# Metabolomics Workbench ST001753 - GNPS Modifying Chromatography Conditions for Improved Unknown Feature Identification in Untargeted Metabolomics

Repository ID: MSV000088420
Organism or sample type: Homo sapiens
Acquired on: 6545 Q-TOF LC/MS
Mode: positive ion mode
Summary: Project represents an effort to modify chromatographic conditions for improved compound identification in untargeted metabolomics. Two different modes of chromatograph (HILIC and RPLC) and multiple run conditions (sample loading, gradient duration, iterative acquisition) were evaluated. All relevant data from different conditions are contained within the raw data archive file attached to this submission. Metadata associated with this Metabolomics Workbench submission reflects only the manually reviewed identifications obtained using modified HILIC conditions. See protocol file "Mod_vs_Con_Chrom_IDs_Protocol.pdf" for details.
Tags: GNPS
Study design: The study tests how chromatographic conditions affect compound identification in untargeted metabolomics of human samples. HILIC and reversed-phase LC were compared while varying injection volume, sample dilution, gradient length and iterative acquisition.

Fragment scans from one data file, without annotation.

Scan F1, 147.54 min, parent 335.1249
335.1208 100
64.9772 67
307.2370 31
90.9774 28
71.0853 26
289.2510 20
303.0829 15
258.9841 6
65.0028 4
305.1011 3

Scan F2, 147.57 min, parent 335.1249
335.1226 100
233.0912 22
64.9776 19
179.1039 15
229.2785 14
290.0565 13
303.2166 9
260.8397 7
226.8709 6
289.2577 5
64.9942 4
149.0191 3
233.1310 2

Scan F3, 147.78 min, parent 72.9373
72.9369 100
55.9347 71
45.0346 44
44.0486 26
43.0362 24
42.0330 19
41.0377 4

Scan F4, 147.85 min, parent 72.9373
72.9376 100
45.0345 45
55.9345 42
44.0134 23
43.0181 20
41.0395 20
46.0657 17
57.0530 13
45.1016 9
41.0610 1
44.0403 1
46.0868 1

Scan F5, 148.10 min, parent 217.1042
217.1057 100
80.9464 48
188.8563 48
45.0351 33
84.9363 30
142.9065 19
126.9451 12
175.1059 11
184.9543 7
184.9727 2

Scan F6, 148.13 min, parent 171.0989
97.9391 100
96.9371 70
57.0708 55
79.9516 27
93.9748 15
138.9614 13
52.9474 11
164.9167 9
96.9756 6
97.9780 3

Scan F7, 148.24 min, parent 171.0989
55.0524 100
53.9490 94
111.0448 89
95.9713 44
43.0163 41
97.9372 38
67.9340 33
98.9614 22
96.9375 18
139.8787 10
91.0814 3

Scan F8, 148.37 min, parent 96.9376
42.0337 100
41.0379 68
68.9833 39
57.0700 26

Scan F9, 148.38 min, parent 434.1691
237.0785 100
163.0587 35
238.0796 12
385.1161 5
64.9770 4
311.0934 4
164.0602 3
369.8043 3
341.8368 2
308.2702 2

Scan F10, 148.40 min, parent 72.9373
72.9375 100
44.0498 86
55.9335 40
45.0335 30
71.0690 15
42.0335 13
41.0381 12
45.0153 10
56.0490 9
45.0533 7
57.0577 5
43.0190 5

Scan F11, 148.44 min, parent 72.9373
72.9361 100
44.0492 100
45.0339 79
55.9346 72
42.0334 59
46.0646 15
56.0482 8
41.0378 7
55.9620 2

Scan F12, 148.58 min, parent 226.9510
90.9766 100
137.0081 17
72.9380 13
85.0446 9
167.0193 8
100.1109 8
197.0235 2

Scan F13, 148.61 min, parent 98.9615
80.9739 100
70.9419 47
57.9341 43
53.0366 28
53.9389 11
81.0180 6
57.9569 3

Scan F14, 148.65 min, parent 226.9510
90.9761 100
100.1108 14
81.0680 12
41.0376 9
71.0831 8
167.0156 7
137.0068 7
79.0533 5
196.0042 2

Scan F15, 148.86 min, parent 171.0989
93.0720 100
53.9467 100
93.9691 31
127.0521 31
78.9507 28
52.9404 24
96.0776 12
86.9452 9
53.9747 3
127.0866 3

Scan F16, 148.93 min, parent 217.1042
156.8638 100
96.9608 69
217.1048 48
154.9393 48
55.9358 21
127.8641 20
84.9370 17
185.8611 9
129.0624 8
84.9466 6

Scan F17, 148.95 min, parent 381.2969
381.2950 100
57.0703 74
115.0791 64
167.0061 51
93.0304 45
276.8204 39
317.2095 35
349.1638 30
350.2338 27
364.1682 15
274.7909 12
229.1067 10
276.8546 3

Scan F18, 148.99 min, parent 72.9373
45.0341 100
72.9368 64
55.9341 57
46.0648 20
43.0175 13
56.0485 12
44.0488 10
41.0128 3
42.9986 2

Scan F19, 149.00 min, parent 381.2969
381.2929 100
73.0400 41
176.9166 16
338.2591 9

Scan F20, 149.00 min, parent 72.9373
44.0498 100
55.9347 48
42.0339 45
72.9359 42
45.0535 36
57.0563 21
43.0540 16
43.0372 14
41.0384 12
46.0651 10
45.0330 9
45.0146 6
45.0761 3
45.6090 3

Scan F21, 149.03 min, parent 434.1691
237.0784 100
238.0788 20
163.0574 12
256.0342 12
57.0698 8
386.1057 7
311.0883 6
298.8883 5
220.9339 5
90.9757 3
99.1164 3
307.1989 3
85.1000 3
311.7923 3
164.0644 2
357.8003 2

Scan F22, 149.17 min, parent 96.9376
79.0375 100
68.9820 43
41.0383 35
62.9814 21
79.0701 6

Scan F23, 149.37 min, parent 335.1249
335.1272 100
64.9774 28
125.0184 22
90.9754 15
117.9569 12
219.1335 11
226.8898 10
62.9806 8
80.9502 6
173.0946 3
64.9978 1

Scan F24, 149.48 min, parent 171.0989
93.9671 100
96.9355 56
72.0404 43
112.0738 41
140.9111 34
71.9488 29
67.9350 27
94.9725 19
56.9634 10
96.9723 4

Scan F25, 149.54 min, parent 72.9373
55.9340 100
72.9366 55
43.0169 18
45.0335 14
44.0500 12
58.0656 6
44.0121 4
41.0380 4
42.3962 3
44.2732 2

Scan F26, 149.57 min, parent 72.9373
72.9364 100
45.0336 99
44.0496 86
55.9339 75
42.0336 65
45.0519 22
43.0165 14
41.0378 9
42.2730 4
42.0594 2

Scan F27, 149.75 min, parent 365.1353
365.1347 100
64.9781 15
192.0177 15
151.0923 13
243.0967 8
96.9362 7
151.1271 4
181.0764 1
333.0940 1

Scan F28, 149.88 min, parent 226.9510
90.9762 100
43.0534 13
137.0090 12
167.0146 11
73.0384 9
81.0683 9
69.0681 8
197.0276 7
177.0648 6
165.0699 6
85.0276 4
165.0007 4
166.9620 2

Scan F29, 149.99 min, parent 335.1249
335.1219 100
279.0652 12
149.0251 10
166.8664 9
289.0069 6
93.0687 6
64.9765 3
90.9769 3
303.2269 1

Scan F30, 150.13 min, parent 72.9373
55.9342 100
44.0495 36
43.0175 35
72.9370 31
45.0333 26
42.0334 22
41.0379 21
45.0151 18
46.0649 14
42.9999 10
71.0683 7
45.1848 3

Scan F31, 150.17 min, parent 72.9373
72.9365 100
55.9344 89
45.0334 43
43.0172 35
42.9988 15
41.0376 14
44.0120 11
44.0475 9
58.0630 8
45.1411 6
56.3399 3
45.2966 3

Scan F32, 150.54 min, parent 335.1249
335.1268 100
303.1551 77
247.1644 65
154.9866 36
107.0609 16
303.2094 8
303.2332 4

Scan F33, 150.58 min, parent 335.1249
335.1269 100
166.8687 44
303.1308 42
90.9748 36
289.0033 32
173.0952 32
318.1301 29
198.9755 27
266.0092 25
90.9984 6
91.0518 6
292.8523 5
228.9764 5
166.9091 2
91.0082 2

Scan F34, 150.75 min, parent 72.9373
55.9346 100
45.0337 54
43.0182 38
72.9360 36
41.0394 21
44.0496 17
57.0559 12
53.9393 8
43.0374 5

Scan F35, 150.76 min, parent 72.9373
45.0339 100
72.9374 88
55.9348 82
44.0500 43
57.0507 37
42.0341 16
43.0172 15
56.3816 8
46.0639 3
56.0049 3
57.0763 2

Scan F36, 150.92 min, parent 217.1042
84.9382 100
217.1038 59
55.0177 57
55.9338 51
84.9588 51
156.8650 45
56.9333 28
171.9794 23
135.0898 20
184.8585 18
56.9476 6

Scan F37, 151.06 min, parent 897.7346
897.7286 100
600.5111 31
599.4961 15
880.7373 12
412.8735 6
261.2187 5
762.7766 5
566.8960 4
598.4855 4
643.4891 4
200.9502 4
602.3895 3
247.9626 3
600.9433 3
796.6624 3
603.5128 3
263.2347 3
601.5025 2
602.5202 2
740.6111 2
693.7678 2
269.0482 2
864.0276 2
264.2332 1
881.0280 1
599.5776 1
600.8376 1
862.7197 1

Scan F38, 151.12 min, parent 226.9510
90.9760 100
167.0175 26
197.0283 20
123.0786 16
85.0649 11
125.0923 6
73.0368 5
157.0933 3
177.1434 2

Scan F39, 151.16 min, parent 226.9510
90.9770 100
167.0190 20
171.8585 12
137.0058 7
121.1416 7
44.0569 3
67.9341 3

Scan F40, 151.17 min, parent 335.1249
335.1236 100
73.0733 44
277.1405 28
190.0941 27
237.1050 27
226.9830 22
277.1694 19
256.8582 14
164.9301 13
226.8465 9
303.1318 8
299.2724 4
73.0987 3
190.1415 1

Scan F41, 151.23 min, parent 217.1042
217.1006 100
140.8731 57
111.1179 42
105.0380 40
156.8640 37
123.0774 35
184.8587 23
81.0663 17

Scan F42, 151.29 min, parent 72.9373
55.9352 100
72.9373 69
45.0342 34
41.0382 11
70.0656 11
45.0529 10
58.0605 7
42.9996 7
44.0128 5
44.0495 5

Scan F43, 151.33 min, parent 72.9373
72.9369 100
55.9338 97
45.0336 49
41.0385 35
44.0495 24
43.0541 23
56.0484 12
44.0123 6
56.1287 5
45.3026 5
56.0844 4
46.0656 4
43.0169 3

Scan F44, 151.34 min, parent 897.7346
897.7364 100
600.5047 32
599.5015 17
880.7458 14
135.1140 11
123.1143 10
283.2265 7
626.5112 7
125.1296 6
226.9485 6
95.0823 5
560.4260 4
121.0989 4
837.6511 4
601.3806 3
601.5105 3
331.2338 3
337.2695 3
881.5695 2
601.6997 2
329.1449 2
524.4327 2
761.8348 2
426.9152 1
602.4378 1
862.7327 1
249.1432 1
309.2329 1

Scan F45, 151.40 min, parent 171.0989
96.9358 100
55.0546 78
53.9397 77
97.9373 68
111.0784 68
93.9727 45
125.0753 44

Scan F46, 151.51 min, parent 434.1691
237.0786 100
238.0841 14
163.0611 12
164.0627 5
73.0483 5
207.0656 4
202.2130 3
74.0963 2
236.9489 2

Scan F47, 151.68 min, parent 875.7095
875.7070 100
577.5160 21
603.5283 13
571.4683 3
671.8371 3
692.8303 2
109.0998 2
808.5721 2
46.0659 2
870.8214 2
619.4703 1
239.1153 1
782.8489 1
824.2872 1
466.8890 1
661.3773 1
812.0669 1
577.8922 1

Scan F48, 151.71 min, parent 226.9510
90.9767 100
85.0628 13
197.0315 10
167.0181 9
76.9882 8
167.8547 4
84.0894 3

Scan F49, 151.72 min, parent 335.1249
335.1208 100
320.1405 33
303.1017 33
219.1721 26
91.0521 25
258.9979 24
168.8662 23
215.1199 19
190.0577 15
205.0761 14
93.0710 4
303.1619 1

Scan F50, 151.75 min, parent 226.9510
90.9762 100
167.0193 26
69.0704 12
166.8622 11
197.0302 10
111.1185 9
83.0831 9
93.0716 7
97.1033 7
71.0686 6
73.0391 5

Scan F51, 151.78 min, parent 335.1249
335.1219 100
100.1114 57
234.1579 32
304.2286 12
275.1299 5
187.7745 5
